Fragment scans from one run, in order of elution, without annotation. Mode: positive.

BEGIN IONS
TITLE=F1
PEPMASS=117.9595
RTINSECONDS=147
58.0649 100
59.0727 62
76.9327 5
END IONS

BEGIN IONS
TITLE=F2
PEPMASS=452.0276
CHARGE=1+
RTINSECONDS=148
147.0450 100
180.1124 8
260.9866 36
278.9974 9
END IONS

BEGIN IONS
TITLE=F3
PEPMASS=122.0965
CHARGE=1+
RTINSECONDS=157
77.0384 4
79.0540 37
95.0489 16
103.0540 20
105.0696 100
END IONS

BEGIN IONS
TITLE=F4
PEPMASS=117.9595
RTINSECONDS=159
58.0653 100
59.0731 63
END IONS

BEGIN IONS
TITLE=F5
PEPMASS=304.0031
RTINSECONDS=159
107.9805 5
119.0490 27
130.9631 25
147.0442 100
172.9735 9
191.9871 7
208.8837 17
226.8947 19
240.2329 6
END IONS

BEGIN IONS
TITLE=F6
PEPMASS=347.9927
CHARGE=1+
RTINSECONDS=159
105.0332 4
119.0493 11
136.0618 5
146.0366 5
147.0439 100
191.9866 20
208.8838 13
217.7787 5
218.9740 19
226.8930 5
245.9960 5
282.8276 4
END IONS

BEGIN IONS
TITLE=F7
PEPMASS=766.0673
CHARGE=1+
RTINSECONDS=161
147.0439 100
218.9745 6
219.9821 5
245.9968 5
259.9770 18
260.9841 9
272.9849 18
275.9722 10
277.9872 5
278.9958 5
285.9926 17
END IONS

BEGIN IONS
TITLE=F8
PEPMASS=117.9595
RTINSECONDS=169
58.0654 100
59.0732 62
76.9333 5
91.0546 5
END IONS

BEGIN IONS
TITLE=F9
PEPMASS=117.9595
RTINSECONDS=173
58.0649 100
59.0727 62
76.9327 5
END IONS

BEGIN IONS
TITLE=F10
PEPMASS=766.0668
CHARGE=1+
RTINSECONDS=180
119.0493 5
147.0449 100
157.9667 6
173.9621 7
191.9875 4
218.9753 9
219.9833 6
233.9983 5
245.9980 5
259.9788 22
260.9864 13
272.9869 14
275.9742 12
277.9897 6
278.9962 5
285.9945 20
END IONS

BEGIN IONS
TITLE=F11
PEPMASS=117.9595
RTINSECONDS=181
58.0649 100
59.0728 63
76.9328 5
END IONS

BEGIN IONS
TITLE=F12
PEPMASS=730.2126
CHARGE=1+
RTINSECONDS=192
123.0457 39
127.0405 10
135.0459 16
137.0616 16
139.0410 47
151.0401 7
163.0414 24
229.0897 20
245.0491 12
247.0642 19
257.0486 9
259.0640 33
261.0440 13
261.0800 49
271.0652 16
273.0434 18
273.0805 15
275.0595 7
283.0652 36
285.0438 9
285.0802 11
287.0603 16
301.0373 9
301.0758 32
381.1031 65
391.0880 64
398.1302 41
403.0867 8
405.1048 12
408.1148 100
409.0996 20
411.1156 16
421.0959 11
425.0944 9
543.1374 41
560.1636 22
END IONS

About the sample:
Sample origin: Piper
MS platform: Orbitrap ID-X
Preparation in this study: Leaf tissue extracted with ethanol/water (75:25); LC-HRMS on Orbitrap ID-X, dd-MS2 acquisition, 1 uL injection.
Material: leaf
Extract: ethanol/water 75:25
Method: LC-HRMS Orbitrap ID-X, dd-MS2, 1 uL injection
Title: Piper Plants LC-HRMS Screening
